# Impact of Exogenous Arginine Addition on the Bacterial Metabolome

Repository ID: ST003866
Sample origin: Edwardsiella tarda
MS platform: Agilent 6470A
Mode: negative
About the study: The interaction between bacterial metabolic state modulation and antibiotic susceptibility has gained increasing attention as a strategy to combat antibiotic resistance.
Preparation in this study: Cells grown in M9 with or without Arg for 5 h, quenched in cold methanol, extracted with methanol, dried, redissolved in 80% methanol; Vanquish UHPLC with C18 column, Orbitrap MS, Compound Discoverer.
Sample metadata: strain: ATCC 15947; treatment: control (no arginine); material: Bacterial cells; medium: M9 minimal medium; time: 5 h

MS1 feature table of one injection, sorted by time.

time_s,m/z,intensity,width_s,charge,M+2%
7,142.9975,7.7e5,7,-,-
8,204.9664,9.3e5,16,-,-
9,177.0394,1.2e6,32,-,-
10,217.0346,8.7e5,32,-,-
10,147.0287,1.0e6,32,-,-
11,321.9076,5.2e5,8,-,-
12,469.7804,1.5e6,8,-,-
12,367.7853,1.3e6,8,-,-
12,337.9025,9.9e5,8,-,-
12,308.8993,9.1e5,10,-,-
12,277.8816,8.3e5,10,-,-
12,222.8627,7.8e5,12,-,-
12,381.8010,7.1e5,8,-,-
12,265.8816,7.0e5,8,-,-
12,423.8112,5.2e5,8,-,-
12,279.8609,2.6e6,10,-,-
12,306.8840,1.2e6,11,-,-
12,512.8362,6.0e5,7,-,-
12,206.8677,5.3e5,10,-,-
12,542.7160,4.9e5,6,-,-
12,336.8951,4.8e5,15,-,-
13,247.0455,6.1e5,28,-,-
13,278.8634,5.7e5,8,-,-
15,265.0563,3.0e6,20,-,-
15,191.0188,5.9e5,26,-,-
15,221.0296,5.5e5,21,-,-
16,237.0611,2.5e6,20,-,-
16,267.0719,1.3e6,20,-,-
16,295.0666,1.1e6,20,-,-
16,239.0769,7.3e5,20,-,-
16,293.0512,7.1e5,20,-,-
16,219.0140,4.8e5,17,-,-
16,278.8529,5.0e6,10,-,-
16,239.9025,3.7e6,8,-,-
16,123.9452,2.9e6,10,-,-
16,151.9402,2.8e6,9,-,-
16,324.8582,2.6e6,8,-,-
16,177.9560,2.3e6,8,-,-
16,309.8555,2.2e6,7,-,-
16,356.8302,2.2e6,7,-,-
16,161.9472,2.2e6,5,-,-
16,205.9353,2.0e6,8,-,-
16,263.8884,1.9e6,6,-,-
16,285.9082,1.8e6,7,-,-
16,310.8791,1.6e6,10,-,-
16,291.8826,1.4e6,9,-,-
16,145.9296,1.4e6,8,-,-
16,350.8579,1.4e6,8,-,-
16,393.7849,1.2e6,8,-,-
16,233.9301,1.2e6,8,-,-
16,413.7910,1.1e6,3,-,-
16,197.9280,1.0e6,7,-,-
16,176.9228,9.4e5,5,-,-
16,165.9560,9.4e5,7,-,-
16,482.8102,8.8e5,7,-,-
16,380.8152,6.9e5,7,-,-
16,525.7380,6.9e5,7,-,-
16,390.8662,6.4e5,8,-,-
16,408.8087,6.3e5,8,-,-
16,452.8361,6.3e5,9,-,-
16,311.8328,6.2e5,7,-,-
16,292.8909,6.0e5,10,-,-
16,211.9075,5.7e5,4,-,-
16,149.9609,5.5e5,7,-,-
16,123.9007,5.3e5,10,-,-
16,209.9342,4.8e5,6,-,-
17,305.8604,4.7e6,7,-,-
17,497.8122,4.3e6,7,1,-
17,498.7833,4.3e6,2,-,-
17,424.7830,4.1e6,8,1,-
17,193.9510,3.5e6,7,-,-
17,219.9508,3.2e6,7,-,-
17,324.8946,2.7e6,7,-,-
17,306.8587,2.6e6,3,-,-
17,437.8126,2.5e6,3,-,-
17,484.8046,2.1e6,3,-,-
17,463.7671,2.0e6,7,-,-
17,441.7860,1.9e6,7,-,-
17,336.8783,1.4e6,3,-,-
17,500.7841,1.3e6,3,-,-
17,512.7070,1.1e6,7,-,-
17,225.8967,1.1e6,7,-,-
17,371.8529,9.6e5,3,-,-
17,197.9015,9.4e5,3,-,-
17,264.8737,9.0e5,9,-,-
17,495.8168,8.9e5,7,-,-
17,311.8515,8.2e5,5,-,-
17,392.8457,8.2e5,4,-,-
17,452.7879,8.2e5,3,-,-
17,271.9294,7.9e5,5,-,-
17,496.7885,7.8e5,7,-,-
17,423.8341,5.8e5,6,-,-
19,146.0236,7.3e5,26,-,-
21,138.0184,2.2e6,16,-,-
21,174.0522,6.4e5,15,-,-
22,186.0523,1.1e6,15,-,-
22,188.0316,8.0e5,15,-,-
22,124.9867,6.8e5,15,-,-
22,144.0289,6.2e5,31,-,-
22,144.0370,5.7e5,15,-,-
23,185.0446,4.1e6,16,1,-
23,198.0398,5.3e5,15,-,-
23,238.0688,1.1e6,14,-,-
23,130.0214,8.6e5,32,-,-
23,203.0189,7.4e5,32,-,-
23,100.9867,6.9e5,15,-,-
24,187.0238,3.4e6,16,1,-
24,156.0052,1.2e6,16,-,-
24,252.0848,5.6e5,14,-,-
24,115.0024,3.9e6,16,1,-
24,156.0416,1.8e6,17,-,-
24,172.0366,1.4e6,15,-,-
24,130.0258,1.3e6,15,-,-
24,199.0240,9.0e5,32,-,-
24,113.0594,8.6e5,15,-,-
24,127.0751,7.2e5,15,-,-
24,141.0908,6.9e5,15,-,-
24,149.0442,5.3e5,15,-,-
24,139.0751,5.0e5,15,-,-
25,128.0341,5.0e6,16,-,-
25,116.0102,4.0e6,16,-,-
25,127.0388,3.6e6,16,-,-
25,145.0493,2.9e6,16,-,-
25,145.0129,2.4e6,16,1,-
25,154.9974,1.5e6,15,-,-
25,175.0236,1.5e6,16,-,-
25,128.0102,1.2e6,17,-,-
25,144.0051,1.2e6,15,-,-
25,158.0208,1.1e6,15,-,-
25,173.0080,1.1e6,16,-,-
25,115.0750,8.9e5,15,-,-
25,126.0547,7.9e5,15,-,-
25,125.0595,5.8e5,15,-,-
25,153.0545,5.4e5,15,-,-
26,112.0153,3.5e6,16,-,-
26,142.9973,1.3e6,15,-,-
26,185.0081,1.3e6,15,-,-
26,110.0234,8.6e5,15,-,-
26,130.9972,7.3e5,14,-,-
26,215.0188,5.9e5,15,-,-
26,220.1461,2.0e6,15,-,-
26,160.0365,6.6e5,15,-,-
26,103.0023,4.8e5,15,-,-
27,255.2324,1.2e6,15,-,-
27,129.0907,9.7e5,15,-,-
27,146.0207,5.2e5,14,-,-
27,108.0204,1.9e6,16,-,-
27,142.0133,5.0e5,15,-,-
28,113.9945,1.1e6,15,-,-
28,109.9996,8.2e5,15,-,-
28,114.0546,7.6e5,15,-,-
28,113.0342,6.9e5,15,-,-
28,125.9946,2.9e6,15,-,-
28,124.0153,1.9e6,17,-,-
28,154.0260,1.2e6,15,-,-
28,112.0027,8.4e5,21,-,-
28,174.0157,5.5e5,14,-,-
29,112.0391,1.6e6,16,-,-
29,124.0391,8.6e5,15,-,-
29,143.1064,5.0e5,15,-,-
32,126.9633,6.3e5,12,-,-
32,157.1221,5.1e5,14,-,-
32,145.9617,7.4e5,11,-,-
34,280.8684,4.2e6,3,-,-
34,599.7163,3.2e6,3,1,26
34,485.7896,2.5e6,2,-,-
34,496.7876,2.2e6,3,1,-
34,336.8780,1.8e6,3,-,-
34,441.7857,1.8e6,3,-,-
34,620.7109,1.8e6,3,-,-
34,623.7082,1.7e6,3,-,-
34,190.9362,1.6e6,1,-,-
34,251.0766,1.6e6,4,-,-
34,500.7844,1.3e6,3,-,-
34,119.9138,1.3e6,2,-,-
34,332.8680,1.3e6,2,-,-
34,488.7825,1.2e6,2,-,-
34,190.9407,1.1e6,9,-,-
34,312.8411,1.0e6,9,-,-
34,413.7909,9.9e5,3,-,-
34,776.5761,8.8e5,1,-,-
34,328.8349,7.6e5,2,-,-
34,597.7198,7.5e5,3,-,-
34,478.7970,7.5e5,3,-,-
34,376.8897,7.3e5,3,-,-
34,393.7845,7.2e5,1,-,-
34,656.6808,6.4e5,1,-,-
34,480.7118,6.1e5,2,-,-
34,567.7264,5.6e5,3,-,-
34,419.8022,5.5e5,5,-,-
34,189.9353,5.4e5,7,-,-
34,562.7120,5.1e5,1,-,-
34,191.9274,2.9e6,4,-,-
34,190.9771,2.4e6,6,-,-
34,615.7115,1.8e6,3,-,-
34,324.8579,1.7e6,4,-,-
34,451.7900,1.7e6,4,-,-
34,190.9176,1.6e6,8,-,-
34,306.8589,1.4e6,4,-,-
34,265.0561,1.3e6,5,-,-
